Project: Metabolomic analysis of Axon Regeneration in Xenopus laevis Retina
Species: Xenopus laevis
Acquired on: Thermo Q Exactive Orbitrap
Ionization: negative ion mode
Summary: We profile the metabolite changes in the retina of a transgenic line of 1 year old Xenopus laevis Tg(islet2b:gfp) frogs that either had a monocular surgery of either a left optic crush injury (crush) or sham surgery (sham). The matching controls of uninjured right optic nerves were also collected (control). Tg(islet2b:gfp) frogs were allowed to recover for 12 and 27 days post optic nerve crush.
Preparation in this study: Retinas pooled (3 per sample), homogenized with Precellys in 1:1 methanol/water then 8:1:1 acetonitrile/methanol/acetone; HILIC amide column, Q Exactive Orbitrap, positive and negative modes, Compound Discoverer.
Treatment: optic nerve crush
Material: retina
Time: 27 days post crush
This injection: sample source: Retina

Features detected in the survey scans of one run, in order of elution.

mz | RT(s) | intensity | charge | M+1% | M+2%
180.8989 | 174 | 2.2e4 | - | - | -
180.9724 | 174 | 1.6e4 | - | - | -
178.9766 | 174 | 1.5e4 | - | - | -
181.0360 | 174 | 1.4e4 | - | - | -
170.8700 | 174 | 1.4e4 | - | - | -
259.8163 | 174 | 1.4e4 | - | - | -
206.0124 | 174 | 1.4e4 | - | - | -
146.9377 | 174 | 1.1e4 | - | - | -
160.8428 | 174 | 1.1e4 | - | - | -
189.9309 | 174 | 1.1e4 | - | - | -
172.8671 | 174 | 9.5e3 | - | - | -
156.0557 | 174 | 8.4e3 | - | - | -
166.8323 | 174 | 8.4e3 | - | - | -
138.8591 | 174 | 7.0e3 | - | - | -
157.8716 | 174 | 6.9e3 | - | - | -
129.9747 | 174 | 6.6e3 | - | - | -
182.8960 | 174 | 5.6e3 | - | - | -
173.0041 | 174 | 4.5e3 | - | - | -
195.8045 | 174 | 4.4e3 | - | - | -
169.8732 | 174 | 4.2e3 | - | - | -
199.7993 | 174 | 3.1e3 | - | - | -
257.0466 | 174 | 2.6e3 | - | - | -
122.9746 | 174 | 2.2e3 | - | - | -
251.1149 | 174 | 2.1e3 | - | - | -
344.9791 | 178 | 1.9e4 | 1 | 9 | -
294.9823 | 178 | 1.3e4 | - | - | -
362.9699 | 178 | 4.5e3 | - | - | -
209.0038 | 178 | 3.3e3 | - | - | -
180.9886 | 179 | 4.5e3 | - | - | -
130.9915 | 179 | 2.3e3 | - | - | -
214.1345 | 180 | 4.3e4 | - | - | -
200.1187 | 180 | 3.5e4 | - | - | -
128.9584 | 180 | 3.5e4 | - | - | -
386.0747 | 180 | 3.2e4 | 1 | 13 | -
139.0009 | 180 | 3.1e4 | - | - | -
135.9700 | 180 | 2.8e4 | - | - | -
328.1280 | 180 | 2.5e4 | 1 | 17 | -
173.0843 | 180 | 2.3e4 | - | - | -
391.1891 | 180 | 2.1e4 | 1 | 19 | -
336.0779 | 180 | 2.1e4 | 1 | 14 | -
314.1124 | 180 | 1.3e4 | 1 | 16 | -
298.0965 | 180 | 1.3e4 | 1 | 12 | -
222.8295 | 180 | 1.2e4 | - | - | -
153.9912 | 180 | 1.0e4 | - | - | -
105.9592 | 180 | 1.0e4 | - | - | -
156.0558 | 180 | 9.6e3 | - | - | -
102.9555 | 180 | 9.4e3 | - | - | -
246.1247 | 180 | 9.2e3 | - | - | -
228.9938 | 180 | 9.1e3 | - | - | -
222.0800 | 180 | 8.8e3 | - | - | -
262.9761 | 180 | 8.6e3 | - | - | -
287.0780 | 180 | 7.8e3 | - | - | -
321.1027 | 180 | 7.3e3 | - | - | -
263.1150 | 180 | 7.1e3 | - | - | -
110.9988 | 180 | 6.8e3 | - | - | -
206.7889 | 180 | 5.5e3 | - | - | -
157.8622 | 180 | 5.4e3 | - | - | -
518.0743 | 180 | 5.1e3 | - | - | -
368.0840 | 180 | 5.0e3 | - | - | -
167.9309 | 180 | 5.0e3 | - | - | -
121.0032 | 180 | 4.9e3 | - | - | -
117.0182 | 180 | 4.5e3 | - | - | -
245.7925 | 180 | 4.3e3 | - | - | -
145.9407 | 180 | 4.3e3 | - | - | -
243.7955 | 180 | 4.2e3 | - | - | -
253.8268 | 180 | 4.2e3 | - | - | -
182.9879 | 180 | 4.2e3 | - | - | -
258.8190 | 180 | 4.1e3 | - | - | -
224.8032 | 180 | 3.9e3 | - | - | -
159.8443 | 180 | 3.9e3 | - | - | -
300.0313 | 180 | 3.9e3 | - | - | -
188.8969 | 180 | 3.8e3 | - | - | -
264.1355 | 180 | 3.4e3 | - | - | -
181.8367 | 180 | 3.2e3 | - | - | -
423.2071 | 180 | 3.0e3 | - | - | -
238.0928 | 180 | 2.7e3 | - | - | -
433.2358 | 180 | 2.6e3 | - | - | -
124.9539 | 180 | 2.6e3 | - | - | -
117.0195 | 180 | 2.6e3 | - | - | -
595.3256 | 180 | 2.3e3 | - | - | -
332.1230 | 180 | 2.2e3 | - | - | -
429.1447 | 180 | 2.1e3 | - | - | -
155.8732 | 181 | 3.3e4 | - | - | -
381.1602 | 181 | 3.2e4 | 1 | 24 | 31
180.8990 | 181 | 2.8e4 | - | - | -
248.9604 | 181 | 2.8e4 | - | - | -
170.8701 | 181 | 2.8e4 | - | - | -
137.0081 | 181 | 2.6e4 | - | - | -
136.8609 | 181 | 2.6e4 | - | - | -
129.9747 | 181 | 2.5e4 | - | - | -
181.0360 | 181 | 2.4e4 | - | - | -
259.8163 | 181 | 2.3e4 | - | - | -
158.8458 | 181 | 2.1e4 | - | - | -
105.0181 | 181 | 2.0e4 | - | - | -
194.9880 | 181 | 1.9e4 | - | - | -
190.9998 | 181 | 1.8e4 | - | - | -
164.0039 | 181 | 1.8e4 | - | - | -
300.0969 | 181 | 1.8e4 | 1 | 15 | 11
178.8148 | 181 | 1.7e4 | - | - | -
123.9010 | 181 | 1.6e4 | - | - | -
176.8166 | 181 | 1.6e4 | - | - | -
171.0071 | 181 | 1.6e4 | - | - | -
172.8671 | 181 | 1.5e4 | - | - | -
220.8139 | 181 | 1.5e4 | - | - | -
155.9696 | 181 | 1.5e4 | - | - | -
146.9377 | 181 | 1.4e4 | - | - | -
161.8415 | 181 | 1.3e4 | - | - | -
235.9259 | 181 | 1.3e4 | - | - | -
231.9314 | 181 | 1.2e4 | - | - | -
418.0811 | 181 | 1.2e4 | - | - | -
118.0134 | 181 | 1.2e4 | - | - | -
316.9480 | 181 | 1.2e4 | - | - | -
166.8324 | 181 | 1.1e4 | - | - | -
182.8960 | 181 | 1.1e4 | - | - | -
157.8716 | 181 | 9.8e3 | - | - | -
250.1116 | 181 | 9.4e3 | - | - | -
118.0035 | 181 | 9.2e3 | - | - | -
130.9556 | 181 | 9.1e3 | - | - | -
232.1089 | 181 | 9.1e3 | - | - | -
345.1834 | 181 | 9.1e3 | 1 | 30 | -
196.9465 | 181 | 9.0e3 | - | - | -
325.1844 | 181 | 8.9e3 | - | - | -
254.0121 | 181 | 8.8e3 | - | - | -
224.8265 | 181 | 8.7e3 | - | - | -
258.9847 | 181 | 8.5e3 | - | - | -
264.9346 | 181 | 8.1e3 | - | - | -
221.8521 | 181 | 7.9e3 | - | - | -
179.9021 | 181 | 7.8e3 | - | - | -
219.8550 | 181 | 7.8e3 | - | - | -
157.8702 | 181 | 7.7e3 | - | - | -
384.9357 | 181 | 7.2e3 | - | - | -
284.0809 | 181 | 6.9e3 | - | - | -
352.0728 | 181 | 6.9e3 | - | - | -
236.0957 | 181 | 6.9e3 | - | - | -
311.1687 | 181 | 6.8e3 | - | - | -
277.1307 | 181 | 6.7e3 | - | - | -
215.8681 | 181 | 6.5e3 | - | - | -
312.9730 | 181 | 6.1e3 | - | - | -
270.0653 | 181 | 6.0e3 | - | - | -
332.9221 | 181 | 6.0e3 | - | - | -
214.8795 | 181 | 6.0e3 | - | - | -
231.0708 | 181 | 5.6e3 | - | - | -
125.8980 | 181 | 5.5e3 | - | - | -
339.2001 | 181 | 5.4e3 | - | - | -
203.8439 | 181 | 5.3e3 | - | - | -
249.0992 | 181 | 5.3e3 | - | - | -
126.8799 | 181 | 5.3e3 | - | - | -
258.9160 | 181 | 5.2e3 | - | - | -
114.0162 | 181 | 5.1e3 | - | - | -
92.9268 | 181 | 4.8e3 | - | - | -
157.9667 | 181 | 4.7e3 | - | - | -
265.1480 | 181 | 4.6e3 | - | - | -
89.0231 | 181 | 4.5e3 | - | - | -
204.7910 | 181 | 4.5e3 | - | - | -
169.8732 | 181 | 4.4e3 | - | - | -
223.7983 | 181 | 4.3e3 | - | - | -
177.8441 | 181 | 4.3e3 | - | - | -
163.8461 | 181 | 4.3e3 | - | - | -
159.8685 | 181 | 4.1e3 | - | - | -
188.9325 | 181 | 4.1e3 | - | - | -
173.0041 | 181 | 4.0e3 | - | - | -
126.9210 | 181 | 3.9e3 | - | - | -
436.0713 | 181 | 3.9e3 | - | - | -
236.0805 | 181 | 3.9e3 | - | - | -
150.9406 | 181 | 3.8e3 | - | - | -
271.0063 | 181 | 3.7e3 | - | - | -
124.9232 | 181 | 3.6e3 | - | - | -
179.8412 | 181 | 3.4e3 | - | - | -
75.0074 | 181 | 3.4e3 | - | - | -
211.8305 | 181 | 3.2e3 | - | - | -
408.1791 | 181 | 3.2e3 | - | - | -
209.0612 | 181 | 3.2e3 | - | - | -
452.9233 | 181 | 3.2e3 | - | - | -
145.9488 | 181 | 3.1e3 | - | - | -
225.8970 | 181 | 2.8e3 | - | - | -
272.0622 | 181 | 2.8e3 | - | - | -
789.3907 | 181 | 2.7e3 | - | - | -
223.8492 | 181 | 2.6e3 | - | - | -
179.8396 | 181 | 2.6e3 | - | - | -
168.8747 | 181 | 2.6e3 | - | - | -
152.9246 | 181 | 2.6e3 | - | - | -
144.8939 | 181 | 2.4e3 | - | - | -
217.8652 | 181 | 2.2e3 | - | - | -
94.9238 | 181 | 2.2e3 | - | - | -
224.9824 | 181 | 2.1e3 | - | - | -
98.9478 | 181 | 1.9e3 | - | - | -
208.9874 | 182 | 5.3e3 | - | - | -
222.8110 | 182 | 5.2e3 | - | - | -
273.8273 | 182 | 5.0e3 | - | - | -
318.0871 | 182 | 4.8e3 | - | - | -
219.0902 | 182 | 3.5e3 | - | - | -
224.0770 | 182 | 3.0e3 | - | - | -
299.8662 | 182 | 2.6e3 | - | - | -
87.7100 | 182 | 2.2e3 | - | - | -
87.7143 | 182 | 1.9e3 | - | - | -
252.1086 | 183 | 3.0e3 | - | - | -
87.7109 | 183 | 2.9e3 | - | - | -
87.7085 | 183 | 2.2e3 | - | - | -
159.9935 | 184 | 4.9e3 | - | - | -
384.1606 | 184 | 2.6e3 | - | - | -
90.0085 | 184 | 2.2e3 | - | - | -
126.9793 | 184 | 2.0e3 | - | - | -
178.9766 | 185 | 1.3e4 | - | - | -
105.9592 | 185 | 5.6e3 | - | - | -
200.8049 | 186 | 1.6e4 | - | - | -
135.0302 | 188 | 4.2e4 | - | - | -
187.8604 | 188 | 3.2e4 | - | - | -
137.0082 | 188 | 2.1e4 | - | - | -
194.9881 | 188 | 1.7e4 | - | - | -
139.0009 | 188 | 1.4e4 | - | - | -
197.8024 | 188 | 1.0e4 | - | - | -
88.0027 | 188 | 5.4e3 | - | - | -
201.1221 | 188 | 4.4e3 | - | - | -
162.8352 | 188 | 4.1e3 | - | - | -
112.9965 | 188 | 2.4e3 | - | - | -
112.9823 | 189 | 8.2e3 | - | - | -
199.7995 | 189 | 3.2e3 | - | - | -
87.7129 | 189 | 2.0e3 | - | - | -
128.9585 | 190 | 1.1e4 | - | - | -
150.0022 | 190 | 2.1e3 | - | - | -
107.9927 | 193 | 2.8e4 | - | - | -
87.7135 | 193 | 2.0e3 | - | - | -
105.0181 | 194 | 2.0e4 | - | - | -
186.0013 | 195 | 4.1e4 | 1 | 4 | -
135.0302 | 195 | 4.1e4 | - | - | -
257.8192 | 195 | 3.9e4 | - | - | -
200.1188 | 195 | 3.8e4 | - | - | -
187.8604 | 195 | 3.2e4 | - | - | -
231.9314 | 195 | 3.1e4 | - | - | -
248.9605 | 195 | 3.0e4 | - | - | -
421.2269 | 195 | 2.8e4 | 1 | 26 | -
381.1603 | 195 | 2.7e4 | - | - | -
180.8989 | 195 | 2.4e4 | - | - | -
173.0843 | 195 | 2.4e4 | - | - | -
170.8701 | 195 | 2.3e4 | - | - | -
189.8575 | 195 | 1.8e4 | - | - | -
138.8591 | 195 | 1.7e4 | - | - | -
137.0081 | 195 | 1.6e4 | - | - | -
235.9259 | 195 | 1.4e4 | - | - | -
178.8147 | 195 | 1.4e4 | - | - | -
214.0214 | 195 | 1.3e4 | - | - | -
146.9377 | 195 | 1.3e4 | - | - | -
316.9480 | 195 | 1.3e4 | - | - | -
155.9696 | 195 | 1.2e4 | - | - | -
172.8671 | 195 | 1.2e4 | - | - | -
234.9874 | 195 | 1.2e4 | - | - | -
125.8992 | 195 | 1.1e4 | - | - | -
118.0134 | 195 | 1.0e4 | - | - | -
176.8166 | 195 | 1.0e4 | - | - | -
179.9020 | 195 | 9.7e3 | - | - | -
245.9472 | 195 | 9.6e3 | - | - | -
197.0311 | 195 | 9.3e3 | - | - | -
126.9348 | 195 | 9.2e3 | - | - | -
232.1089 | 195 | 9.0e3 | - | - | -
181.0360 | 195 | 8.7e3 | - | - | -
250.1116 | 195 | 8.7e3 | - | - | -
196.9465 | 195 | 8.6e3 | - | - | -
185.0215 | 195 | 8.5e3 | - | - | -
197.8025 | 195 | 8.4e3 | - | - | -
215.1379 | 195 | 8.0e3 | - | - | -
156.0558 | 195 | 7.7e3 | - | - | -
298.0964 | 195 | 7.6e3 | - | - | -
182.8960 | 195 | 7.4e3 | - | - | -
114.0163 | 195 | 7.1e3 | - | - | -
112.9865 | 195 | 7.1e3 | - | - | -
264.9346 | 195 | 6.9e3 | - | - | -
321.1029 | 195 | 6.9e3 | - | - | -
267.9530 | 195 | 6.5e3 | - | - | -
249.9421 | 195 | 6.4e3 | - | - | -
187.0022 | 195 | 6.4e3 | - | - | -
128.9319 | 195 | 6.3e3 | - | - | -
130.9556 | 195 | 5.5e3 | - | - | -
195.0505 | 195 | 5.2e3 | - | - | -
325.1845 | 195 | 5.2e3 | - | - | -
238.9315 | 195 | 5.2e3 | - | - | -
117.0182 | 195 | 5.1e3 | - | - | -
236.9844 | 195 | 5.1e3 | - | - | -
225.7955 | 195 | 4.9e3 | - | - | -
305.9634 | 195 | 4.8e3 | - | - | -
172.0925 | 195 | 4.7e3 | - | - | -
182.9879 | 195 | 4.7e3 | - | - | -
182.0219 | 195 | 4.7e3 | - | - | -
293.0894 | 195 | 4.2e3 | - | - | -
172.0809 | 195 | 3.8e3 | - | - | -
225.8971 | 195 | 3.8e3 | - | - | -
173.0935 | 195 | 3.6e3 | - | - | -
192.0508 | 195 | 3.6e3 | - | - | -
215.8682 | 195 | 3.5e3 | - | - | -
339.2001 | 195 | 3.5e3 | - | - | -
127.8962 | 195 | 3.5e3 | - | - | -
318.0873 | 195 | 3.4e3 | - | - | -
188.9326 | 195 | 3.4e3 | - | - | -
115.0025 | 195 | 3.4e3 | - | - | -
122.9746 | 195 | 3.3e3 | - | - | -
203.8439 | 195 | 3.2e3 | - | - | -
107.9846 | 195 | 3.2e3 | - | - | -
217.8652 | 195 | 2.8e3 | - | - | -
261.8133 | 195 | 2.8e3 | - | - | -
187.0187 | 195 | 2.7e3 | - | - | -
92.9268 | 195 | 2.5e3 | - | - | -
223.8492 | 195 | 2.4e3 | - | - | -
254.0801 | 195 | 2.0e3 | - | - | -
174.8641 | 195 | 2.0e3 | - | - | -
232.9317 | 195 | 2.0e3 | - | - | -
124.9233 | 195 | 1.8e3 | - | - | -
172.0833 | 196 | 1.2e4 | - | - | -
260.1405 | 196 | 7.3e3 | - | - | -
850.5605 | 196 | 2.6e3 | - | - | -
265.0191 | 196 | 2.5e3 | - | - | -
197.8008 | 196 | 2.3e3 | - | - | -
104.9527 | 198 | 4.7e3 | - | - | -
98.9056 | 198 | 2.0e3 | - | - | -
137.0082 | 200 | 1.2e4 | - | - | -
145.9408 | 200 | 3.0e3 | - | - | -
186.0013 | 201 | 2.2e4 | - | - | -
180.8989 | 201 | 1.4e4 | - | - | -
139.0009 | 201 | 9.4e3 | - | - | -
119.9927 | 201 | 2.2e3 | - | - | -
144.9908 | 202 | 1.8e4 | - | - | -
156.0557 | 202 | 4.4e3 | - | - | -
88.0027 | 203 | 4.8e3 | - | - | -
198.8078 | 207 | 1.2e4 | - | - | -
173.0843 | 207 | 1.2e4 | - | - | -
87.7090 | 207 | 2.1e3 | - | - | -
789.3651 | 208 | 2.5e3 | - | - | -
180.8989 | 211 | 1.6e4 | - | - | -
137.0080 | 211 | 7.1e3 | - | - | -
156.0556 | 211 | 6.8e3 | - | - | -
164.0040 | 211 | 5.3e3 | - | - | -
153.9912 | 211 | 4.7e3 | - | - | -
249.9420 | 211 | 4.6e3 | - | - | -
187.0022 | 211 | 3.0e3 | - | - | -
144.8937 | 211 | 2.0e3 | - | - | -
180.9724 | 212 | 4.1e4 | - | - | -
155.8732 | 212 | 4.1e4 | - | - | -
257.8192 | 212 | 4.1e4 | - | - | -
128.9585 | 212 | 3.6e4 | - | - | -
151.0252 | 212 | 3.5e4 | 1 | 5 | -
207.8363 | 212 | 3.4e4 | - | - | -
186.1030 | 212 | 3.4e4 | - | - | -
214.1345 | 212 | 3.3e4 | - | - | -
205.8392 | 212 | 3.2e4 | - | - | -
200.1188 | 212 | 2.9e4 | - | - | -
196.8108 | 212 | 2.8e4 | 1 | 21 | 109
209.0676 | 212 | 2.3e4 | - | - | -
158.8458 | 212 | 2.3e4 | - | - | -
248.9605 | 212 | 2.3e4 | - | - | -
170.8701 | 212 | 2.2e4 | - | - | -
189.9310 | 212 | 2.0e4 | - | - | -
123.9010 | 212 | 2.0e4 | - | - | -
68.9944 | 212 | 1.9e4 | - | - | -
421.2269 | 212 | 1.9e4 | 1 | 22 | -
173.0843 | 212 | 1.9e4 | 1 | 14 | -
259.8163 | 212 | 1.8e4 | - | - | -
231.9315 | 212 | 1.5e4 | - | - | -
135.9699 | 212 | 1.5e4 | - | - | -
172.8671 | 212 | 1.5e4 | - | - | -
200.8049 | 212 | 1.4e4 | - | - | -
178.8147 | 212 | 1.3e4 | - | - | -
146.9377 | 212 | 1.2e4 | - | - | -
316.9480 | 212 | 1.2e4 | - | - | -
209.8333 | 212 | 1.1e4 | - | - | -
139.0009 | 212 | 9.9e3 | - | - | -
155.9696 | 212 | 9.6e3 | - | - | -
179.9021 | 212 | 9.4e3 | - | - | -
203.7986 | 212 | 9.1e3 | - | - | -
172.0833 | 212 | 8.9e3 | - | - | -
298.0965 | 212 | 7.9e3 | - | - | -
305.9633 | 212 | 7.0e3 | - | - | -
383.1573 | 212 | 6.9e3 | 1 | 22 | -
219.8550 | 212 | 6.3e3 | - | - | -
243.7551 | 212 | 6.0e3 | - | - | -
142.8956 | 212 | 6.0e3 | - | - | -
159.8685 | 212 | 5.1e3 | - | - | -
221.8521 | 212 | 5.0e3 | - | - | -
191.8545 | 212 | 4.9e3 | - | - | -
270.0653 | 212 | 4.8e3 | - | - | -
239.7602 | 212 | 4.7e3 | - | - | -
218.8168 | 212 | 4.2e3 | - | - | -
114.0163 | 212 | 3.9e3 | - | - | -
185.0216 | 212 | 3.7e3 | - | - | -
238.9315 | 212 | 3.7e3 | - | - | -
263.1151 | 212 | 3.1e3 | - | - | -
224.8266 | 212 | 3.0e3 | - | - | -
256.8220 | 212 | 2.7e3 | - | - | -
145.9407 | 212 | 2.6e3 | - | - | -
227.7930 | 212 | 2.3e3 | - | - | -
157.8622 | 212 | 2.2e3 | - | - | -
254.0121 | 212 | 2.1e3 | - | - | -
245.7523 | 212 | 2.1e3 | - | - | -
199.7985 | 212 | 1.9e3 | - | - | -
138.8591 | 213 | 2.6e4 | - | - | -
221.8002 | 213 | 2.4e4 | - | - | -
223.7984 | 213 | 1.8e4 | - | - | -
105.0181 | 213 | 1.8e4 | - | - | -
102.9556 | 213 | 1.4e4 | - | - | -
176.8166 | 213 | 1.3e4 | - | - | -
225.7954 | 213 | 1.2e4 | - | - | -
129.9747 | 213 | 1.2e4 | - | - | -
241.7578 | 213 | 9.9e3 | - | - | -
